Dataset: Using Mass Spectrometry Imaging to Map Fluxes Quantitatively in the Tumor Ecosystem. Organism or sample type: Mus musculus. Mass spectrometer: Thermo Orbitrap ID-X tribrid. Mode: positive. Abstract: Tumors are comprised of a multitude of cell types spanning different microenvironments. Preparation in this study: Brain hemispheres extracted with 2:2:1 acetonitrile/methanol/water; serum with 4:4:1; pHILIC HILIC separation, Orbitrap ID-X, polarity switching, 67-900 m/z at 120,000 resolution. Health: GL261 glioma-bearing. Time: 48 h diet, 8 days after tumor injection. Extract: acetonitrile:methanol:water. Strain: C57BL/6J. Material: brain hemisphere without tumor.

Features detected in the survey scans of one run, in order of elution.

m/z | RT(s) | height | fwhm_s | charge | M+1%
128.082 | 349 | 3.3e3 | 19 | - | -
124.087 | 349 | 3.2e3 | 13 | - | -
152.082 | 349 | 2.6e3 | 13 | - | -
127.073 | 351 | 4.9e4 | 15 | - | -
123.055 | 351 | 4.3e4 | 28 | - | -
406.132 | 351 | 2.2e4 | 10 | 1 | 15
86.060 | 351 | 2.2e4 | 26 | - | -
95.060 | 351 | 1.6e4 | 13 | - | -
259.129 | 351 | 1.4e4 | 12 | - | -
176.971 | 351 | 1.2e4 | 12 | - | -
204.123 | 351 | 1.0e4 | 17 | - | -
88.076 | 351 | 8.1e3 | 10 | - | -
171.076 | 351 | 7.6e3 | 12 | - | -
274.187 | 351 | 7.4e3 | 11 | - | -
445.025 | 351 | 5.7e3 | 8 | - | -
115.087 | 351 | 4.7e3 | 13 | - | -
129.066 | 351 | 4.5e3 | 22 | - | -
203.048 | 351 | 4.4e3 | 19 | - | -
116.037 | 351 | 4.1e3 | 11 | - | -
260.197 | 351 | 3.5e3 | 8 | - | -
222.149 | 351 | 3.3e3 | 21 | - | -
390.187 | 351 | 3.1e3 | 8 | - | -
122.081 | 351 | 2.6e3 | 13 | - | -
188.103 | 353 | 5.5e4 | 10 | - | -
104.070 | 353 | 4.9e4 | 13 | - | -
105.045 | 353 | 3.5e4 | 36 | - | -
168.077 | 353 | 2.6e4 | 8 | - | -
290.080 | 353 | 2.2e4 | 9 | - | -
138.091 | 353 | 2.1e4 | 15 | - | -
596.217 | 353 | 2.0e4 | 10 | 1 | 22
134.081 | 353 | 1.5e4 | 12 | - | -
114.091 | 353 | 1.3e4 | 15 | - | -
121.068 | 353 | 1.3e4 | 8 | - | -
132.102 | 353 | 1.1e4 | 17 | - | -
248.035 | 353 | 1.1e4 | 10 | - | -
72.081 | 353 | 8.7e3 | 8 | - | -
222.097 | 353 | 8.3e3 | 12 | - | -
294.145 | 353 | 7.1e3 | 8 | - | -
384.150 | 353 | 6.0e3 | 12 | - | -
269.107 | 353 | 6.0e3 | 24 | - | -
179.048 | 353 | 4.1e3 | 15 | - | -
223.081 | 353 | 3.8e3 | 11 | - | -
115.050 | 353 | 3.6e3 | 12 | - | -
124.039 | 353 | 3.3e3 | 10 | - | -
163.053 | 353 | 3.2e3 | 15 | - | -
170.058 | 355 | 3.6e4 | 11 | - | -
79.041 | 355 | 3.1e4 | 11 | - | -
216.087 | 355 | 2.9e4 | 9 | - | -
206.048 | 355 | 1.7e4 | 8 | - | -
190.977 | 355 | 1.6e4 | 9 | - | -
174.087 | 355 | 1.4e4 | 6 | - | -
170.081 | 355 | 8.6e3 | 9 | - | -
215.103 | 355 | 7.5e3 | 8 | - | -
113.107 | 355 | 2.5e3 | 10 | - | -
637.135 | 359 | 3.5e4 | 7 | - | -
252.144 | 359 | 3.0e4 | 9 | - | -
523.048 | 359 | 2.7e4 | 11 | - | -
84.044 | 359 | 1.5e4 | 9 | - | -
148.004 | 360 | 6.0e4 | 12 | - | -
245.080 | 360 | 5.4e4 | 9 | - | -
620.124 | 360 | 5.0e4 | 7 | - | -
136.059 | 360 | 4.7e4 | 9 | - | -
745.139 | 360 | 4.0e4 | 5 | - | -
370.052 | 360 | 4.0e4 | 11 | - | -
734.570 | 360 | 3.9e4 | 9 | - | -
398.033 | 360 | 3.9e4 | 11 | - | -
144.066 | 360 | 3.6e4 | 9 | - | -
233.150 | 360 | 2.8e4 | 9 | - | -
541.147 | 360 | 2.7e4 | 9 | - | -
90.091 | 360 | 1.7e4 | 19 | - | -
204.086 | 360 | 1.7e4 | 7 | - | -
495.067 | 360 | 1.6e4 | 9 | - | -
87.017 | 362 | 6.8e4 | 10 | - | -
194.084 | 362 | 6.0e4 | 12 | - | -
127.019 | 362 | 4.7e4 | 9 | - | -
113.000 | 362 | 4.4e4 | 7 | - | -
251.070 | 362 | 4.0e4 | 9 | - | -
469.071 | 362 | 3.8e4 | 7 | - | -
238.014 | 362 | 3.2e4 | 7 | - | -
753.091 | 362 | 2.7e4 | 7 | - | -
488.044 | 362 | 2.4e4 | 9 | - | -
158.154 | 362 | 1.4e4 | 20 | - | -
108.010 | 364 | 6.2e4 | 10 | - | -
126.016 | 364 | 3.2e4 | 7 | - | -
127.019 | 366 | 5.3e4 | 10 | - | -
336.087 | 366 | 4.4e4 | 7 | - | -
280.092 | 369 | 5.1e4 | 8 | - | -
132.039 | 371 | 5.8e4 | 15 | - | -
132.096 | 372 | 4.7e4 | 15 | - | -
132.099 | 372 | 4.6e4 | 9 | - | -
132.047 | 372 | 4.2e4 | 15 | - | -
115.050 | 374 | 5.7e4 | 10 | - | -
131.622 | 374 | 4.5e4 | 15 | - | -
132.532 | 376 | 6.0e4 | 15 | - | -
230.096 | 376 | 5.2e4 | 19 | - | -
154.059 | 376 | 5.2e4 | 7 | - | -
132.114 | 377 | 6.6e4 | 15 | - | -
132.059 | 377 | 5.9e4 | 19 | - | -
664.098 | 381 | 6.2e4 | 9 | - | -
87.055 | 381 | 5.4e4 | 7 | - | -
343.165 | 381 | 5.4e4 | 7 | - | -
136.062 | 381 | 3.3e4 | 10 | - | -
104.037 | 383 | 3.6e4 | 14 | - | -
116.143 | 383 | 2.6e4 | 14 | - | -
85.028 | 383 | 2.6e4 | 14 | - | -
171.113 | 384 | 4.8e4 | 12 | - | -
189.123 | 386 | 4.3e4 | 7 | - | -
105.045 | 386 | 2.9e4 | 9 | - | -
93.040 | 386 | 2.3e4 | 22 | - | -
213.098 | 386 | 2.1e4 | 15 | - | -
131.047 | 388 | 5.1e4 | 9 | - | -
85.028 | 388 | 5.1e4 | 7 | - | -
80.049 | 390 | 5.3e4 | 9 | - | -
130.044 | 390 | 4.8e4 | 10 | - | -
148.072 | 390 | 2.7e4 | 10 | - | -
130.042 | 390 | 2.1e4 | 7 | - | -
133.061 | 391 | 5.4e4 | 8 | - | -
147.070 | 391 | 4.8e4 | 9 | - | -
367.150 | 391 | 4.2e4 | 10 | - | -
194.084 | 391 | 3.7e4 | 15 | - | -
176.101 | 391 | 3.4e4 | 15 | - | -
425.045 | 391 | 3.1e4 | 10 | - | -
315.127 | 391 | 2.1e4 | 7 | - | -
162.075 | 393 | 4.3e4 | 8 | - | -
125.000 | 393 | 3.7e4 | 9 | - | -
86.096 | 393 | 3.4e4 | 7 | - | -
74.023 | 393 | 3.1e4 | 10 | - | -
889.252 | 393 | 2.7e4 | 14 | - | -
250.140 | 395 | 5.0e4 | 7 | - | -
427.106 | 395 | 3.7e4 | 8 | - | -
144.066 | 395 | 2.4e4 | 8 | - | -
75.010 | 395 | 1.3e4 | 9 | - | -
185.074 | 396 | 4.6e4 | 14 | - | -
68.049 | 396 | 3.3e4 | 10 | - | -
381.103 | 396 | 2.8e4 | 14 | - | -
104.065 | 396 | 1.8e4 | 14 | - | -
104.063 | 396 | 1.7e4 | 10 | - | -
87.037 | 396 | 1.0e4 | 12 | - | -
105.068 | 398 | 4.6e4 | 12 | - | -
130.159 | 398 | 3.2e4 | 16 | - | -
125.000 | 398 | 2.8e4 | 10 | - | -
340.028 | 398 | 2.0e4 | 27 | - | -
116.036 | 398 | 1.3e4 | 16 | - | -
104.077 | 400 | 3.1e4 | 10 | - | -
104.076 | 400 | 2.6e4 | 9 | - | -
207.134 | 400 | 2.5e4 | 7 | - | -
323.002 | 400 | 2.1e4 | 5 | - | -
185.070 | 400 | 1.9e4 | 12 | - | -
104.079 | 400 | 1.9e4 | 9 | - | -
293.028 | 400 | 1.3e4 | 9 | - | -
275.053 | 402 | 4.0e4 | 10 | - | -
279.119 | 402 | 3.2e4 | 10 | - | -
145.133 | 402 | 1.5e4 | 11 | - | -
139.988 | 402 | 1.1e4 | 10 | - | -
144.982 | 403 | 5.7e4 | 10 | - | -
171.113 | 403 | 5.3e4 | 10 | - | -
195.003 | 403 | 3.9e4 | 11 | - | -
104.037 | 403 | 3.4e4 | 14 | - | -
86.062 | 403 | 3.3e4 | 7 | - | -
135.048 | 403 | 2.5e4 | 5 | - | -
202.180 | 403 | 2.0e4 | 16 | - | -
95.060 | 403 | 1.1e4 | 12 | - | -
112.050 | 403 | 9.2e3 | 9 | - | -
89.043 | 403 | 7.2e3 | 9 | - | -
103.075 | 403 | 7.2e3 | 9 | - | -
93.044 | 403 | 6.2e3 | 12 | - | -
127.072 | 405 | 2.5e4 | 9 | - | -
250.998 | 405 | 2.0e4 | 7 | - | -
76.039 | 405 | 1.7e4 | 9 | - | -
121.086 | 405 | 1.3e4 | 38 | - | -
203.085 | 405 | 1.2e4 | 19 | - | -
98.983 | 407 | 6.2e4 | 11 | - | -
384.115 | 407 | 6.1e4 | 11 | - | -
194.084 | 407 | 4.6e4 | 14 | - | -
262.046 | 407 | 2.6e4 | 5 | - | -
173.019 | 407 | 1.3e4 | 11 | - | -
132.102 | 407 | 1.1e4 | 7 | - | -
335.064 | 407 | 1.0e4 | 9 | - | -
124.087 | 407 | 9.0e3 | 14 | - | -
508.108 | 407 | 6.3e3 | 7 | - | -
184.061 | 407 | 6.0e3 | 14 | - | -
231.098 | 409 | 4.8e4 | 9 | - | -
430.086 | 409 | 4.3e4 | 9 | - | -
540.099 | 409 | 4.0e4 | 9 | - | -
146.980 | 409 | 2.6e4 | 11 | - | -
198.050 | 409 | 2.5e4 | 14 | - | -
249.064 | 409 | 2.5e4 | 14 | - | -
259.113 | 409 | 1.9e4 | 14 | - | -
138.091 | 409 | 1.7e4 | 28 | - | -
185.070 | 409 | 1.4e4 | 11 | - | -
176.971 | 409 | 1.3e4 | 12 | - | -
104.107 | 409 | 1.2e4 | 11 | - | -
294.040 | 409 | 1.2e4 | 9 | - | -
132.056 | 409 | 1.1e4 | 12 | - | -
261.058 | 409 | 1.0e4 | 7 | - | -
302.063 | 409 | 5.4e3 | 13 | - | -
131.118 | 409 | 5.1e3 | 14 | - | -
399.129 | 410 | 6.1e4 | 9 | - | -
97.028 | 410 | 5.3e4 | 11 | - | -
83.060 | 410 | 4.7e4 | 11 | - | -
